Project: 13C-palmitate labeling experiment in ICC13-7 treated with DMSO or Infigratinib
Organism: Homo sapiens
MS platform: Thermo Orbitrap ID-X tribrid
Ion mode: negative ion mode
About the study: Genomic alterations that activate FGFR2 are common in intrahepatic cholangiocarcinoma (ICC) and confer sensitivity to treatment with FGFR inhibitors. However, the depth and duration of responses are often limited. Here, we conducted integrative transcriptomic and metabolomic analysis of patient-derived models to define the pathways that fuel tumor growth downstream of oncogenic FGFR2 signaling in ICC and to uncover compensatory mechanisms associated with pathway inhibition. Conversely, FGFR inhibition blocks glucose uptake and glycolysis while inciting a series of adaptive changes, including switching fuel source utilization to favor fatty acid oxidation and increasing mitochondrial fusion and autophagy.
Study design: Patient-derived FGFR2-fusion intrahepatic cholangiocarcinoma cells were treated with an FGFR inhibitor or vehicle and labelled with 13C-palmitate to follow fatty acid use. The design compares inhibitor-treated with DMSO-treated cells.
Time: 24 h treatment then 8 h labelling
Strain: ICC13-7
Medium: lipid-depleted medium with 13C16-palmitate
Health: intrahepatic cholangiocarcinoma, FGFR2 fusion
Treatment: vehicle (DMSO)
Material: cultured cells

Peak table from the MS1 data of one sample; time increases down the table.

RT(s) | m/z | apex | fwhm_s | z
100 | 638.363 | 2.8e5 | 11 | -
100 | 168.989 | 2.0e5 | 5 | -
101 | 134.895 | 1.3e6 | 10 | 1
102 | 303.106 | 9.6e5 | 10 | -
102 | 279.106 | 7.9e5 | 10 | -
102 | 357.138 | 7.8e5 | 13 | -
102 | 269.085 | 7.5e5 | 10 | -
102 | 301.090 | 7.0e5 | 10 | -
102 | 305.122 | 6.6e5 | 15 | -
102 | 175.043 | 6.0e5 | 8 | -
102 | 297.116 | 5.2e5 | 13 | -
102 | 118.993 | 4.6e5 | 8 | -
102 | 283.101 | 4.5e5 | 10 | -
102 | 303.137 | 3.5e5 | 12 | -
102 | 314.178 | 2.5e5 | 20 | -
102 | 195.139 | 1.8e5 | 9 | -
102 | 176.042 | 1.1e5 | 8 | -
102 | 155.144 | 1.1e5 | 8 | -
102 | 128.035 | 1.0e5 | 8 | -
105 | 341.143 | 1.4e6 | 10 | -
105 | 118.993 | 7.5e5 | 4 | -
105 | 263.075 | 6.9e5 | 10 | -
105 | 355.158 | 6.3e5 | 13 | -
105 | 327.127 | 5.8e5 | 14 | -
105 | 269.140 | 5.5e5 | 12 | -
105 | 271.155 | 2.6e5 | 12 | -
105 | 197.155 | 2.6e5 | 8 | -
105 | 369.138 | 2.4e5 | 12 | -
105 | 241.051 | 1.8e5 | 7 | -
105 | 135.945 | 1.5e5 | 5 | -
105 | 273.134 | 1.5e5 | 9 | -
105 | 185.155 | 9.2e4 | 8 | -
105 | 160.936 | 9.2e4 | 5 | -
105 | 184.063 | 8.1e4 | 5 | -
105 | 193.090 | 7.6e4 | 8 | -
107 | 257.176 | 1.1e6 | 12 | -
107 | 249.059 | 1.1e6 | 9 | -
107 | 162.982 | 7.2e5 | 9 | -
107 | 343.158 | 7.0e5 | 12 | -
107 | 213.186 | 6.9e5 | 9 | -
107 | 265.145 | 6.0e5 | 12 | -
107 | 285.207 | 5.2e5 | 12 | -
107 | 167.038 | 4.9e5 | 6 | -
107 | 267.160 | 4.9e5 | 12 | -
107 | 357.174 | 4.1e5 | 9 | -
107 | 283.155 | 2.3e5 | 7 | -
107 | 241.145 | 2.2e5 | 18 | -
107 | 359.153 | 2.0e5 | 9 | -
107 | 187.134 | 1.9e5 | 7 | -
107 | 313.111 | 1.5e5 | 9 | -
107 | 100.986 | 1.3e5 | 5 | -
107 | 193.054 | 9.4e4 | 12 | -
107 | 137.892 | 7.8e4 | 12 | -
107 | 116.928 | 7.8e4 | 7 | -
107 | 171.103 | 7.5e4 | 9 | -
108 | 117.929 | 4.3e5 | 23 | -
108 | 183.139 | 4.2e5 | 5 | -
108 | 103.040 | 1.4e5 | 7 | -
108 | 185.082 | 9.1e4 | 5 | -
110 | 285.171 | 5.3e5 | 16 | -
110 | 215.093 | 5.0e5 | 7 | -
110 | 197.155 | 4.6e5 | 5 | -
110 | 271.228 | 4.3e5 | 12 | -
110 | 269.049 | 3.8e5 | 11 | -
110 | 241.108 | 2.7e5 | 11 | -
110 | 243.197 | 2.7e5 | 7 | -
110 | 82.954 | 2.6e5 | 11 | -
110 | 99.926 | 2.0e5 | 9 | -
110 | 135.945 | 1.9e5 | 10 | -
110 | 165.023 | 1.8e5 | 6 | -
110 | 226.067 | 1.7e5 | 11 | -
110 | 297.134 | 1.5e5 | 11 | -
110 | 155.027 | 1.4e5 | 4 | -
110 | 137.941 | 1.2e5 | 14 | -
110 | 157.087 | 1.2e5 | 7 | -
110 | 170.127 | 1.2e5 | 7 | -
110 | 123.989 | 7.9e4 | 6 | -
110 | 155.018 | 1.1e6 | 7 | -
110 | 175.043 | 9.2e5 | 13 | 1
110 | 136.892 | 4.8e5 | 13 | -
110 | 187.007 | 3.8e5 | 6 | -
110 | 182.010 | 1.0e5 | 9 | -
112 | 229.145 | 1.2e6 | 11 | 1
112 | 235.043 | 8.8e5 | 11 | -
112 | 169.123 | 4.7e5 | 12 | -
112 | 183.139 | 3.0e5 | 8 | -
112 | 253.144 | 2.5e5 | 14 | -
112 | 281.139 | 2.5e5 | 9 | -
112 | 335.223 | 2.3e5 | 17 | -
112 | 100.986 | 2.0e5 | 3 | -
112 | 187.134 | 1.4e5 | 4 | -
112 | 114.934 | 1.3e5 | 7 | -
112 | 118.927 | 9.8e4 | 20 | -
112 | 161.914 | 9.2e4 | 11 | -
112 | 132.900 | 7.8e4 | 9 | -
112 | 118.933 | 7.6e4 | 9 | -
113 | 134.895 | 1.1e6 | 8 | -
114 | 213.150 | 1.0e6 | 15 | 1
114 | 187.098 | 4.0e5 | 4 | 1
114 | 198.088 | 2.9e5 | 8 | -
114 | 202.081 | 2.5e5 | 9 | -
114 | 179.035 | 8.5e4 | 12 | -
114 | 184.142 | 8.1e4 | 9 | -
115 | 202.080 | 3.8e5 | 6 | -
116 | 307.053 | 7.2e5 | 6 | -
116 | 98.956 | 5.5e5 | 11 | -
116 | 79.957 | 3.8e5 | 9 | -
116 | 155.071 | 1.7e5 | 6 | -
116 | 98.965 | 1.3e5 | 9 | -
116 | 197.082 | 1.0e5 | 15 | -
116 | 197.028 | 7.5e4 | 6 | -
117 | 187.098 | 4.1e5 | 10 | 1
118 | 227.129 | 5.9e5 | 13 | 1
118 | 141.924 | 3.0e5 | 11 | -
118 | 252.948 | 2.7e5 | 15 | -
118 | 173.118 | 2.3e5 | 6 | -
118 | 195.030 | 2.1e5 | 6 | -
118 | 165.019 | 1.5e5 | 8 | -
118 | 196.025 | 1.5e5 | 11 | -
118 | 199.134 | 1.3e5 | 26 | -
119 | 116.928 | 1.3e6 | 6 | -
119 | 177.092 | 2.9e5 | 8 | -
120 | 267.197 | 1.1e6 | 15 | 1
120 | 172.991 | 6.3e5 | 5 | -
120 | 201.113 | 3.9e5 | 21 | -
120 | 192.049 | 1.3e5 | 11 | -
120 | 229.108 | 8.9e4 | 15 | -
120 | 197.118 | 8.6e4 | 16 | -
120 | 357.138 | 7.4e4 | 13 | -
121 | 141.092 | 8.9e5 | 7 | -
121 | 175.043 | 7.5e5 | 4 | -
121 | 115.076 | 2.5e5 | 17 | -
122 | 68.996 | 8.0e5 | 11 | -
122 | 215.165 | 6.0e5 | 17 | 1
122 | 159.103 | 4.0e5 | 5 | 1
122 | 188.039 | 3.6e5 | 5 | -
122 | 156.022 | 1.6e5 | 6 | -
122 | 182.046 | 1.6e5 | 13 | -
122 | 243.070 | 1.4e5 | 11 | -
122 | 129.092 | 1.2e5 | 5 | -
122 | 241.018 | 7.9e4 | 9 | -
125 | 118.904 | 1.2e6 | 5 | -
125 | 162.894 | 8.5e5 | 7 | -
125 | 160.897 | 7.6e5 | 7 | -
125 | 181.123 | 6.3e5 | 3 | -
125 | 120.901 | 4.5e5 | 3 | -
125 | 255.033 | 3.7e5 | 15 | -
125 | 164.891 | 3.0e5 | 5 | -
125 | 188.039 | 2.7e5 | 4 | -
125 | 167.130 | 1.4e5 | 3 | -
125 | 213.077 | 1.2e5 | 26 | -
125 | 211.134 | 9.5e4 | 9 | -
125 | 183.139 | 9.4e4 | 6 | -
125 | 285.080 | 7.5e4 | 15 | -
125 | 116.929 | 1.4e6 | 6 | -
125 | 159.103 | 4.4e5 | 11 | 1
125 | 136.892 | 1.1e5 | 4 | -
127 | 116.907 | 1.2e6 | 8 | -
127 | 217.108 | 3.0e5 | 17 | -
127 | 222.897 | 2.3e5 | 9 | -
127 | 224.894 | 1.9e5 | 11 | -
127 | 167.130 | 1.1e5 | 6 | -
127 | 223.098 | 9.6e4 | 13 | -
128 | 116.907 | 1.6e6 | 6 | -
128 | 181.123 | 7.9e5 | 9 | 1
128 | 187.098 | 3.4e5 | 9 | -
128 | 141.924 | 2.9e5 | 6 | -
128 | 185.118 | 1.7e5 | 19 | -
128 | 156.067 | 1.1e5 | 9 | -
129 | 134.895 | 1.1e6 | 4 | -
129 | 307.112 | 8.0e5 | 11 | 1
129 | 121.030 | 2.6e5 | 10 | -
129 | 120.901 | 2.4e5 | 8 | -
129 | 116.930 | 2.2e5 | 7 | -
129 | 135.945 | 2.2e5 | 14 | -
129 | 215.002 | 2.0e5 | 13 | -
129 | 157.125 | 1.9e5 | 6 | -
129 | 155.035 | 1.6e5 | 6 | -
129 | 199.061 | 1.4e5 | 15 | -
129 | 227.093 | 1.4e5 | 13 | -
129 | 202.075 | 9.7e4 | 5 | -
129 | 166.054 | 9.6e4 | 11 | -
129 | 167.071 | 8.5e4 | 4 | -
129 | 112.052 | 7.7e4 | 6 | -
129 | 257.049 | 7.7e4 | 13 | -
130 | 130.095 | 1.3e6 | 5 | 1
130 | 171.103 | 1.3e6 | 9 | 1
130 | 175.043 | 1.2e6 | 15 | 1
130 | 118.904 | 9.2e5 | 6 | -
130 | 117.929 | 3.9e5 | 6 | 1
130 | 159.066 | 2.8e5 | 10 | -
130 | 114.934 | 2.0e5 | 16 | -
130 | 135.895 | 1.7e5 | 7 | -
130 | 187.134 | 1.6e5 | 11 | -
130 | 193.051 | 1.4e5 | 5 | -
130 | 167.108 | 1.3e5 | 13 | -
130 | 157.051 | 1.2e5 | 6 | -
130 | 103.040 | 1.2e5 | 7 | -
130 | 202.077 | 1.1e5 | 4 | -
131 | 127.076 | 1.2e6 | 6 | 1
